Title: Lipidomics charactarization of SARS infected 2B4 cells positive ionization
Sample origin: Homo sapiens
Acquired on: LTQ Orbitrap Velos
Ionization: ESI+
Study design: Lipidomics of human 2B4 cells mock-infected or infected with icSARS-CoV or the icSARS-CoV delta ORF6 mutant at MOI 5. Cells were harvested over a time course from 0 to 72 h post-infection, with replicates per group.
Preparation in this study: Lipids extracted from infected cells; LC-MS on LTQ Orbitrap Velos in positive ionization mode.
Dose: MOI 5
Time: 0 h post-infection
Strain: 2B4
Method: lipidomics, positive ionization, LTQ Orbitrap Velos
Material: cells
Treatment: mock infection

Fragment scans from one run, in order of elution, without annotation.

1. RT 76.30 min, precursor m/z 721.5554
# ProductMz	INTENSITY (%)
184.1018	100
185.1054	21
385.3126	6
538.4283	9
580.6267	11
595.3428	91
597.5590	35
606.4591	70
661.5472	44
662.2983	8
686.4374	6
689.4358	10
704.5291	80
705.4808	7

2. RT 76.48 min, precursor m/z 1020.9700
# ProductMz	INTENSITY (%)
605.5945	18
606.5647	47
607.5718	60
633.5991	15
634.6392	29
635.5938	35
663.7121	35
690.7015	41
691.7744	37
718.6726	58
719.7220	100
720.7473	39
721.7479	45
1003.9338	17

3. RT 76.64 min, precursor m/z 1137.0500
# ProductMz	INTENSITY (%)
833.8417	5
834.7944	18
835.8167	35
861.8578	12
862.8718	54
863.8687	100
864.6035	2
865.2454	1

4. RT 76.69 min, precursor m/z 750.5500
# ProductMz	INTENSITY (%)
184.1070	6
359.2860	4
361.1607	12
364.2240	100
365.2362	6
387.3436	42
390.2531	69
392.3469	24
609.5972	15
626.5182	5
701.9655	2
707.5269	11
729.1048	2
732.6710	36

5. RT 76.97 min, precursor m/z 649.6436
# ProductMz	INTENSITY (%)
155.1935	24
183.1668	28
197.0698	29
211.1598	20
239.2038	57
253.2256	25
257.2631	23
281.3419	25
297.2874	30
375.4415	58
393.3090	57
593.3687	34
631.6782	100
632.7126	31

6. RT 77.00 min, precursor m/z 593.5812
# ProductMz	INTENSITY (%)
141.1398	27
169.1900	16
197.2247	20
281.2711	39
291.2713	20
297.3067	23
309.2597	71
319.3707	16
337.3418	51
575.6145	43
576.4406	19
577.0873	26
584.8800	100
585.5438	80

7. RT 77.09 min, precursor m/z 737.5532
# ProductMz	INTENSITY (%)
184.0249	12
263.2856	35
301.2344	10
339.2544	11
461.2084	9
475.3345	13
519.4944	10
601.5477	21
621.7047	10
663.4250	33
677.5118	10
719.5261	19
720.5820	11
737.5427	100

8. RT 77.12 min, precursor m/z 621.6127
# ProductMz	INTENSITY (%)
141.1160	35
155.1341	70
168.8795	44
183.1738	60
197.1695	27
239.1874	30
253.3176	37
281.2880	55
309.2641	79
337.3250	100
365.3427	29
547.7188	30
565.3936	41
603.6378	96

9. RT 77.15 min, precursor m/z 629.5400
# ProductMz	INTENSITY (%)
159.0825	3
173.1462	3
267.3096	5
271.2448	11
289.2270	7
327.3545	2
341.3004	100
342.2989	36
343.3241	26
345.2408	25
346.2508	3
555.5864	3
611.6012	2
612.4285	3

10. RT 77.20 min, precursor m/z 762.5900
# ProductMz	INTENSITY (%)
184.0092	100
184.9803	23
186.0363	10
378.2762	5
498.4437	2
506.3125	3
507.4055	2
519.6977	1
577.5964	18
621.5232	3
664.6936	2
719.5839	3
744.7385	4
745.7224	2

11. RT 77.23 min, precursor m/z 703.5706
# ProductMz	INTENSITY (%)
183.9972	100
184.8796	2
339.3501	3
340.3076	3
363.6551	2
364.3212	11
365.2870	10
373.3791	3
391.4319	8
401.4365	3
419.4709	9
685.5670	15
686.5417	3
695.3688	2

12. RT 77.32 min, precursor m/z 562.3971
# ProductMz	INTENSITY (%)
132.9538	27
214.2670	29
262.2867	25
280.3386	50
326.2738	43
355.8394	26
366.3314	25
475.1354	23
502.1590	27
527.3600	25
544.4530	87
545.4440	100
547.0451	28
554.0211	60

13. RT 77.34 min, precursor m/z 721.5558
# ProductMz	INTENSITY (%)
184.0254	100
184.9160	18
469.3353	5
580.5632	9
584.9395	6
592.6073	6
595.3962	52
597.5809	26
598.6183	5
606.4537	47
661.5800	47
703.5926	15
704.5919	47
713.5499	7

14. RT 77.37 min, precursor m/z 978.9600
# ProductMz	INTENSITY (%)
565.6117	43
579.6525	54
593.6071	6
648.8118	6
649.7246	4
677.6769	100
691.7864	42
705.7151	65
721.6841	8
767.4877	4
802.5341	4
894.5339	4
960.8797	7
961.8736	13

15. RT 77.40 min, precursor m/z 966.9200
# ProductMz	INTENSITY (%)
579.5701	31
580.5565	78
581.5415	62
609.6320	4
637.6627	3
663.7441	18
664.6821	73
665.6880	100
666.7399	4
691.6521	9
692.7335	39
693.6661	55
881.6569	7
949.7999	3

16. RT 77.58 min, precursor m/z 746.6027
# ProductMz	INTENSITY (%)
184.0112	100
386.2341	1
603.7734	1
605.5757	85
623.5827	2
649.6234	2
700.6740	1
703.5276	17
704.6304	5
711.5898	1
728.5216	2
729.5326	5

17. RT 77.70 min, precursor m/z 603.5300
# ProductMz	INTENSITY (%)
163.1343	5
247.2176	13
265.2198	61
266.2446	5
319.3247	9
321.2504	9
322.3379	4
339.2696	12
341.2959	33
529.5467	12
547.6475	5
585.5482	9
586.6411	4
603.5355	100

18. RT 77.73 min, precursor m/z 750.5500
# ProductMz	INTENSITY (%)
184.1031	6
266.1989	5
359.3568	6
361.3411	12
364.2282	100
365.2865	8
387.3032	39
390.2721	71
392.3320	32
609.5978	18
626.5209	6
707.5838	9
732.5755	42
734.1583	3

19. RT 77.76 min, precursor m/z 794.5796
# ProductMz	INTENSITY (%)
183.9920	57
457.3107	10
459.1850	20
495.4027	15
521.4786	37
523.5734	65
535.6169	19
537.5440	14
549.5419	39
551.4813	12
653.5693	100
735.5802	40
776.7157	17
777.6450	22

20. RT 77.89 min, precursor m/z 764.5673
# ProductMz	INTENSITY (%)
102.1270	38
153.8678	5
178.0963	6
184.0716	100
185.0758	16
186.0767	15
200.0957	6
240.1445	6
440.7507	6
504.1462	5
616.3801	5
656.3797	6
656.7159	6
661.0599	6

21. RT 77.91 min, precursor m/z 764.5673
# ProductMz	INTENSITY (%)
184.0403	31
378.4103	23
385.3112	7
387.2771	7
493.4756	35
509.5417	9
521.5422	35
579.5238	16
623.5588	100
640.9856	11
663.4734	11
705.7084	10
746.6602	29
747.5717	23

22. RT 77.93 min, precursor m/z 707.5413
# ProductMz	INTENSITY (%)
184.0016	100
185.0481	17
328.2883	3
383.3290	3
395.2574	3
421.3845	2
580.6154	10
581.4222	9
583.4454	4
592.4472	4
651.5624	3
688.9650	3
689.6877	21
690.7015	2

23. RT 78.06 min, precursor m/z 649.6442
# ProductMz	INTENSITY (%)
155.1595	14
169.2142	22
183.2055	19
211.2211	34
225.1670	40
239.2758	20
281.3035	16
309.1479	26
325.3355	12
365.4312	42
619.7021	16
631.7018	100
632.7204	48
633.5723	13

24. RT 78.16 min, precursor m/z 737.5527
# ProductMz	INTENSITY (%)
263.2523	100
323.8735	15
339.3295	15
466.3662	14
475.3380	30
496.2692	14
591.6278	25
595.8568	14
596.7031	15
601.7050	49
613.5834	17
663.5758	64
694.8782	16
719.6932	60

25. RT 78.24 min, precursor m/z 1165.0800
# ProductMz	INTENSITY (%)
835.6932	2
861.8375	10
862.8695	61
863.8241	89
864.7655	3
889.9406	8
890.8630	46
891.8660	100
892.8240	3
1148.1732	1

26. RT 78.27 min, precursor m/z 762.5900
# ProductMz	INTENSITY (%)
184.0060	100
185.0291	22
186.0397	8
338.6794	1
378.3342	5
387.1982	1
477.1546	2
505.3571	2
577.6358	15
621.5573	5
719.5361	2
744.6927	3
745.4962	4
753.5336	1

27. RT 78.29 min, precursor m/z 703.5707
# ProductMz	INTENSITY (%)
184.0068	100
184.8071	3
309.2902	1
339.2024	4
340.3551	6
364.2985	12
365.2808	13
463.1984	1
605.5980	4
647.5586	1
685.6124	27
686.6558	2
695.0247	2

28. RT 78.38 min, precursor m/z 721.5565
# ProductMz	INTENSITY (%)
184.0091	100
185.0742	16
433.3508	8
469.2783	6
580.6389	14
595.3783	78
596.3220	11
597.6279	23
606.2955	43
647.4914	8
661.5576	60
679.2866	6
703.6569	9
704.5851	61

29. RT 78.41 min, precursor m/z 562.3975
# ProductMz	INTENSITY (%)
237.2737	21
244.3089	25
267.2854	37
388.3877	19
390.4217	51
461.9254	21
485.5074	24
502.4466	43
521.3574	28
526.8562	59
527.6251	51
544.9098	100
545.5897	99
554.0024	53

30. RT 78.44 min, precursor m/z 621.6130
# ProductMz	INTENSITY (%)
169.1900	17
197.2133	12
297.3680	18
309.3835	28
365.4077	33
419.4707	10
561.2853	12
565.4966	16
585.3146	13
603.5375	27
604.5123	38
605.2617	14
613.1638	13
621.6194	100

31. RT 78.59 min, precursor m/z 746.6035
# ProductMz	INTENSITY (%)
184.0248	89
463.2958	2
464.4999	1
481.3485	1
482.3397	2
504.3514	1
604.6815	2
605.5598	100
649.6935	2
703.5399	11
704.4337	5
728.1546	1
729.0992	2
729.7737	2

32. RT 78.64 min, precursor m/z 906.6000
# ProductMz	INTENSITY (%)
283.2130	8
535.2506	8
579.6197	8
604.6541	15
605.7127	100
606.6470	38
607.6101	42
633.7190	24
635.8338	8
645.5957	8
646.7398	18
821.5933	51
888.9390	15
889.8883	24

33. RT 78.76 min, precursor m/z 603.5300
# ProductMz	INTENSITY (%)
135.1184	4
247.2005	14
263.2846	8
265.2030	50
267.2690	4
313.2615	4
319.3237	7
321.2443	15
339.3886	6
341.3373	30
529.5957	16
585.5370	5
586.4468	5
603.5263	100

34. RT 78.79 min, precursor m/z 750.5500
# ProductMz	INTENSITY (%)
359.2925	10
361.3085	16
364.2252	100
365.3154	6
386.2636	3
387.2435	45
390.2418	58
391.4407	2
392.2769	25
609.6052	9
626.5773	6
707.5534	9
732.5294	31
733.5930	5

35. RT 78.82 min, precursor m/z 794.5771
# ProductMz	INTENSITY (%)
183.9927	76
264.2581	9
457.2925	9
495.4280	20
521.4803	28
523.4789	97
535.5234	24
537.4413	10
549.5472	38
551.6593	11
653.6140	100
735.5053	57
736.6406	12
777.4220	36

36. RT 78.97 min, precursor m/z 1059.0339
# ProductMz	INTENSITY (%)
445.3401	43
638.4341	32
672.5490	36
725.6682	42
731.0151	72
772.4130	41
775.0556	36
786.6912	52
923.6212	37
958.0792	38
973.8055	100
1040.6342	60
1041.4971	56
1042.1227	56

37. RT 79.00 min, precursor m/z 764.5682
# ProductMz	INTENSITY (%)
184.0558	19
185.1082	12
378.3374	14
387.3213	9
479.4576	8
493.5364	15
507.5246	9
521.6841	9
605.6860	13
623.6430	100
704.4301	10
705.5009	17
746.7776	17
747.7420	16

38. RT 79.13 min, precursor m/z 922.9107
# ProductMz	INTENSITY (%)
311.1745	22
565.6944	17
577.6917	100
606.4503	21
621.6738	17
623.4908	24
625.7303	29
640.5652	32
641.5530	23
649.7731	41
663.7942	28
809.9049	35
837.7327	32
905.6662	88

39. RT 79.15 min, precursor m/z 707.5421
# ProductMz	INTENSITY (%)
184.1070	100
185.1203	17
186.0232	4
233.1844	2
313.2672	3
320.9742	3
502.0991	4
561.5270	3
580.8301	5
583.5507	9
592.4561	9
665.3680	2
689.5149	6
690.5685	5

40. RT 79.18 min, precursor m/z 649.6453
# ProductMz	INTENSITY (%)
169.1797	12
183.1390	12
197.2162	20
225.2854	16
239.2812	16
253.2921	24
297.3195	25
337.3519	44
375.4471	20
514.2421	13
589.1530	19
593.4844	34
631.7310	100
632.6473	41

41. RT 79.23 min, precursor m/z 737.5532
# ProductMz	INTENSITY (%)
263.3011	100
455.3949	9
475.3668	13
527.4195	9
601.5656	15
602.5029	11
613.5129	36
663.5327	30
664.6845	13
677.3983	9
693.5919	12
695.6072	8
719.3834	23
720.3834	11

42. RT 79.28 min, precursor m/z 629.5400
# ProductMz	INTENSITY (%)
161.1513	2
163.1767	3
175.1500	4
201.1877	3
203.2183	5
271.2869	9
289.2656	4
327.3122	2
339.2899	3
341.2981	100
342.3245	40
343.3004	29
345.2671	22
612.5942	4

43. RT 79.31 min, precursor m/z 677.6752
# ProductMz	INTENSITY (%)
183.1545	17
197.1935	22
211.2252	25
225.2837	26
253.2270	25
267.2878	20
325.4018	17
375.3740	43
393.4176	44
617.5195	44
621.5001	16
659.6135	47
660.4287	100
661.4924	14

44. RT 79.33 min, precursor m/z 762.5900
# ProductMz	INTENSITY (%)
184.0230	100
185.0676	27
186.0028	8
378.3311	2
476.3737	1
485.5162	1
496.3463	1
519.5812	3
577.5397	20
621.6486	4
639.5198	1
691.9263	1
744.6151	4
745.6724	4

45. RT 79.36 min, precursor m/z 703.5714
# ProductMz	INTENSITY (%)
184.0204	100
184.8739	3
339.3788	2
364.2477	14
365.2959	12
568.9890	2
605.6136	3
647.8198	1
685.5864	19
686.6376	2
695.2836	3

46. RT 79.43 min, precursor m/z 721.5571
# ProductMz	INTENSITY (%)
184.0128	88
185.0449	16
469.3953	9
578.6422	6
580.5751	14
595.4850	88
596.5875	14
597.6265	25
598.5479	7
606.4368	50
661.6516	81
662.5641	7
703.5212	18
704.5410	100

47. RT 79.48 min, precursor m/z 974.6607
# ProductMz	INTENSITY (%)
575.4332	33
627.6605	82
650.7777	34
655.7191	74
687.7693	32
698.8034	37
702.6090	33
703.7684	43
789.2737	59
838.7974	44
889.6564	32
932.6599	38
956.8515	100
957.8796	42

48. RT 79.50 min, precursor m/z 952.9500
# ProductMz	INTENSITY (%)
605.5715	65
607.5186	18
622.7292	18
624.6388	22
625.4916	25
648.6455	17
653.7097	31
671.5395	24
693.5825	34
793.4493	19
794.0564	18
867.7545	25
868.6206	19
935.7922	100

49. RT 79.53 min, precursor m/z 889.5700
# ProductMz	INTENSITY (%)
283.1071	56
285.1182	15
342.0670	13
505.3197	32
589.5994	22
604.3733	14
607.7487	20
628.6859	15
629.6219	100
647.6305	19
758.6654	36
767.5757	14
860.6614	15
873.0537	13

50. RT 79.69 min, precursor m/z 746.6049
# ProductMz	INTENSITY (%)
184.0310	100
434.3972	1
463.4147	1
605.6035	96
606.5031	2
623.6104	1
703.5010	18
704.5312	4
728.6837	5
729.6519	2

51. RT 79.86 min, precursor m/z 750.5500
# ProductMz	INTENSITY (%)
359.2799	9
361.3143	21
364.2590	100
365.2521	6
387.2922	48
390.2851	84
392.2947	23
507.3276	3
609.5710	11
626.6420	7
627.5450	5
707.5309	9
732.6551	34
733.5557	4

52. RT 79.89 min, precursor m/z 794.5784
# ProductMz	INTENSITY (%)
183.9935	56
457.3171	22
459.3082	17
495.5216	22
509.5691	14
521.5005	36
523.5390	100
549.5250	38
551.6213	18
653.5655	63
735.5673	38
776.3381	16
777.6971	18
794.5870	64

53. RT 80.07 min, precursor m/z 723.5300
# ProductMz	INTENSITY (%)
359.3337	5
364.3469	9
365.2363	10
596.3149	6
597.5024	9
599.6577	100
600.4149	5
639.4920	5
663.6795	11
664.5975	18
681.4702	5
705.6780	6
706.5670	28
714.6229	4

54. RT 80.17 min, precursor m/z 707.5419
# ProductMz	INTENSITY (%)
184.0604	100
185.0482	27
423.2276	3
454.1265	3
497.4092	4
580.4884	5
583.6163	9
584.6782	4
592.4920	9
602.4626	4
635.3389	4
647.5161	6
689.7173	11
690.6727	6

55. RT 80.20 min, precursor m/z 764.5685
# ProductMz	INTENSITY (%)
184.1248	23
283.2740	6
321.3238	6
378.3611	17
493.5025	14
577.4771	6
579.6078	21
623.5778	100
641.7858	7
666.3080	7
705.5283	18
707.6124	7
746.7476	43
747.4693	13

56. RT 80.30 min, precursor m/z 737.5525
# ProductMz	INTENSITY (%)
247.0181	8
263.2673	100
475.3257	24
527.6374	10
591.6512	11
601.7180	15
613.6964	12
625.8721	14
663.5542	31
684.9839	16
692.0626	23
702.8110	9
719.5895	26
720.4803	14

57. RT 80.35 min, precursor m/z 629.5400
# ProductMz	INTENSITY (%)
161.1397	2
203.2592	2
267.1629	5
271.2647	6
289.2042	7
341.2625	100
342.2736	35
343.3413	25
345.2581	25
346.2810	3
555.7446	2
573.4718	4
611.6577	4
612.5364	4

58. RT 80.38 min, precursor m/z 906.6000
# ProductMz	INTENSITY (%)
577.7242	18
578.4615	17
579.5356	16
605.5912	100
606.7004	24
607.7537	30
621.5631	11
633.6537	24
635.8649	11
646.5231	38
650.4606	11
821.6127	78
871.8522	10
889.9365	27

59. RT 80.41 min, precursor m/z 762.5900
# ProductMz	INTENSITY (%)
184.0129	100
185.0507	21
186.0632	8
285.1980	2
378.2911	7
418.4454	1
481.2983	2
577.5618	23
719.5176	3
727.4516	3
744.6938	4
745.6454	2
754.2169	1
762.5995	10

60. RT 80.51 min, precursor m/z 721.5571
# ProductMz	INTENSITY (%)
183.9616	73
185.0680	9
282.9998	4
371.1552	5
380.4296	8
580.6555	15
595.3950	100
597.5569	30
606.3959	64
619.5073	7
661.5347	68
675.6644	4
703.5969	15
704.5952	53

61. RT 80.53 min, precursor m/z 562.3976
# ProductMz	INTENSITY (%)
254.1672	21
279.2284	15
294.2909	12
305.2917	28
325.1683	19
427.3852	21
444.2469	20
481.1129	24
504.3657	13
518.2111	19
520.5135	20
532.3832	15
544.5677	100
545.4613	51

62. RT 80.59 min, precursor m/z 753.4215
# ProductMz	INTENSITY (%)
340.1048	8
361.3618	32
362.2985	24
364.1514	22
379.4142	44
390.4067	15
392.2950	100
393.2683	81
441.2683	6
612.6064	12
694.4772	7
710.5861	6
735.6165	38
736.5176	32

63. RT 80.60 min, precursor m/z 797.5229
# ProductMz	INTENSITY (%)
120.9652	17
135.0825	7
184.0719	70
185.0753	9
195.0013	18
236.0275	5
339.2870	58
361.2632	4
441.2328	20
459.2437	100
495.2604	9
524.4667	6
551.3293	5
797.5320	7

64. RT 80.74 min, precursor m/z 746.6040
# ProductMz	INTENSITY (%)
184.0054	99
184.9211	3
186.2045	2
386.3565	2
434.2581	2
604.9202	3
605.5643	100
606.5866	3
623.4563	4
686.4729	2
703.5544	19
704.5613	4
728.4787	4
729.5448	8

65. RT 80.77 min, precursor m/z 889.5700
# ProductMz	INTENSITY (%)
282.9551	62
283.9584	37
505.3062	100
562.4413	21
589.6093	28
590.6336	31
607.6659	21
628.5920	30
629.6613	78
758.5966	96
804.6090	23
842.4458	17
871.7104	30
872.7253	90

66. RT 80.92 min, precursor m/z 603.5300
# ProductMz	INTENSITY (%)
137.1476	4
149.1239	6
163.1270	5
247.2526	10
263.2371	8
265.2163	59
319.3086	7
321.2492	14
322.3603	5
339.3026	5
341.2923	26
529.5604	13
585.4639	6
603.5246	100

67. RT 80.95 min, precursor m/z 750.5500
# ProductMz	INTENSITY (%)
266.2856	3
359.3146	4
361.3345	14
364.2503	100
365.3857	8
366.4138	3
387.2576	43
390.2690	73
392.2936	21
609.5686	10
626.6760	4
707.6356	4
732.6633	30
733.8774	5

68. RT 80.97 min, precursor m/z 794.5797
# ProductMz	INTENSITY (%)
184.0579	58
457.2166	27
459.3821	11
521.5223	38
522.6724	9
523.4983	84
535.6198	23
537.5529	13
549.6404	33
551.5923	11
653.6088	100
735.5389	53
777.6230	24
794.5717	60

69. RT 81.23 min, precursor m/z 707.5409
# ProductMz	INTENSITY (%)
183.9895	100
185.0831	27
221.1731	6
283.1969	8
383.4133	8
579.4314	5
580.3839	6
581.3535	20
583.5547	17
589.5948	6
592.1490	23
673.2270	5
689.6656	13
695.3370	9

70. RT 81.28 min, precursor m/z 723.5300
# ProductMz	INTENSITY (%)
241.1806	6
249.2438	6
359.3464	8
364.3332	6
365.2982	12
382.3745	5
597.3781	10
598.3099	5
599.5709	100
625.7325	8
663.4476	11
664.5404	19
705.7064	11
706.6165	17

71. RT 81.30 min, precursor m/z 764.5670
# ProductMz	INTENSITY (%)
184.0636	17
378.2027	14
387.2894	9
491.6556	12
493.4207	21
495.4448	7
521.5433	24
579.6422	13
623.6077	100
624.3082	7
701.5124	8
705.6426	13
721.5234	9
746.6782	18

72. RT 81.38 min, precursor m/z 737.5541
# ProductMz	INTENSITY (%)
203.0986	13
263.2186	100
425.3381	13
473.4043	15
475.4488	15
509.6813	11
591.7142	22
601.6562	13
625.6381	15
663.5702	64
677.5002	14
678.3735	11
719.6475	32
720.6569	12

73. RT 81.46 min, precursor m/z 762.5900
# ProductMz	INTENSITY (%)
184.0127	100
185.0086	31
186.0144	10
378.3048	5
385.4248	2
525.5241	2
577.6160	24
621.5413	5
627.8661	2
650.7976	2
712.3697	3
719.9337	3
744.6374	3
745.6655	3

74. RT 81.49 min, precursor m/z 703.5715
# ProductMz	INTENSITY (%)
184.0163	100
340.4007	3
355.8570	1
364.3597	12
365.3146	8
504.2029	1
605.5903	2
685.7093	19
686.5110	2
695.1160	1

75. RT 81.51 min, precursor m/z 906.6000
# ProductMz	INTENSITY (%)
577.7726	11
579.4846	21
604.6022	12
605.6816	100
606.7068	16
607.5699	38
633.6681	9
646.5188	16
650.5993	6
819.6415	18
821.6864	41
846.5478	9
888.8328	9
890.0084	10

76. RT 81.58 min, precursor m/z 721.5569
# ProductMz	INTENSITY (%)
184.0866	72
185.0839	21
469.2991	13
580.4874	5
595.4259	100
596.4243	15
597.5967	20
606.5312	61
615.7526	9
661.5546	59
662.7664	6
666.4985	5
703.5565	12
704.5748	46

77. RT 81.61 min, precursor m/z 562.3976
# ProductMz	INTENSITY (%)
187.1100	11
263.1372	10
279.2983	18
280.3047	19
327.4079	9
336.0300	9
415.2375	10
421.3288	10
427.2693	13
449.4023	20
457.4191	25
544.6522	100
545.4694	17
554.2197	19

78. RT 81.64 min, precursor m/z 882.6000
# ProductMz	INTENSITY (%)
283.0239	31
286.9784	38
579.5372	28
580.6683	61
581.6431	41
599.5911	48
600.7057	30
601.7358	18
608.6223	35
609.6663	20
621.5850	19
622.5251	100
623.6240	21
797.7015	38

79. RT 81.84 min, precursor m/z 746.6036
# ProductMz	INTENSITY (%)
184.0184	100
184.9147	4
434.4354	2
463.4053	2
481.4081	1
482.4297	1
508.4065	2
605.5673	83
623.5674	3
649.7257	2
703.4521	13
704.4889	3
728.5478	5
729.4475	4

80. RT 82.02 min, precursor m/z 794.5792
# ProductMz	INTENSITY (%)
184.0067	68
459.3372	21
495.4968	32
521.5192	37
523.6058	75
535.5700	26
537.5262	14
549.6076	43
551.6539	27
653.6002	100
735.6470	34
736.6155	9
776.4437	14
777.6736	17

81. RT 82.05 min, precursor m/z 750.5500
# ProductMz	INTENSITY (%)
184.0557	3
359.2258	7
361.2756	18
364.2527	100
365.3385	6
386.3745	4
387.2745	33
390.2907	58
392.3331	21
493.3798	3
609.5956	14
626.5936	6
707.5774	6
732.5691	36

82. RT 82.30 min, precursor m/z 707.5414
# ProductMz	INTENSITY (%)
166.1695	4
184.0703	100
185.0460	34
233.2481	4
337.0546	5
346.2959	3
581.5886	9
583.6279	10
592.5850	7
606.2826	3
647.4915	5
665.4835	7
689.3214	15
689.9411	4

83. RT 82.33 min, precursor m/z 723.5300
# ProductMz	INTENSITY (%)
359.3445	11
360.2967	7
364.3448	19
365.2495	28
596.4348	7
597.4112	12
599.6485	100
608.5300	8
625.5582	7
664.5400	42
667.5234	8
705.7576	20
706.6394	28
714.7972	9

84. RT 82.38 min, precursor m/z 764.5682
# ProductMz	INTENSITY (%)
186.0373	6
378.3927	20
387.2791	9
463.2331	8
507.8483	6
521.5765	8
579.6449	14
623.5830	100
663.6342	6
672.2425	8
705.6733	13
721.6187	6
746.9902	14
747.7125	6

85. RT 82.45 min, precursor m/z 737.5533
# ProductMz	INTENSITY (%)
184.0378	13
263.1712	100
301.2453	18
303.2817	16
455.3748	18
475.3325	28
591.6146	15
597.5115	21
601.6122	15
613.6836	35
663.5455	68
679.5814	21
719.4838	65
720.6425	18

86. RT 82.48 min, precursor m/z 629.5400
# ProductMz	INTENSITY (%)
145.1539	2
189.1528	2
267.2396	4
271.3203	10
289.2994	8
327.3209	3
339.3533	3
341.2755	100
342.2715	41
343.3036	24
344.1633	2
345.2806	22
555.5748	4
612.6570	3

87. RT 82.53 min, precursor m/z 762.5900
# ProductMz	INTENSITY (%)
184.0074	100
185.0506	23
185.9847	11
378.3393	4
507.2552	2
524.5220	3
577.5762	34
621.9264	4
622.7102	2
719.5983	2
735.1816	2
744.1937	2
745.1726	6
745.9801	2

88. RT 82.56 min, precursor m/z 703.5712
# ProductMz	INTENSITY (%)
184.0245	100
339.3801	1
340.3101	4
364.3293	11
365.2161	12
391.3259	1
463.2184	2
567.5784	1
569.5034	2
577.4218	2
605.5760	1
643.3925	1
685.5902	23
686.4960	3

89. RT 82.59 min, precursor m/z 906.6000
# ProductMz	INTENSITY (%)
287.1202	18
521.5237	13
579.4822	49
581.2684	14
604.5886	26
605.6701	100
606.4849	17
607.7316	49
622.5197	11
633.5513	34
646.7422	24
770.6202	25
821.6182	83
906.5997	69

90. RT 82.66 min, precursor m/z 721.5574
# ProductMz	INTENSITY (%)
184.0702	73
185.0672	25
469.2731	7
580.5262	7
591.1760	5
592.5065	11
595.3858	100
596.4501	7
597.5594	24
598.5072	5
606.5126	59
661.4423	35
685.7356	5
704.4545	80

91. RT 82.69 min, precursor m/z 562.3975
# ProductMz	INTENSITY (%)
143.1512	17
237.1329	20
250.3087	15
351.2069	21
353.4059	16
432.4763	22
461.3362	55
475.5419	16
485.0862	17
502.3937	22
526.4387	19
527.5157	27
544.8557	100
545.6877	37
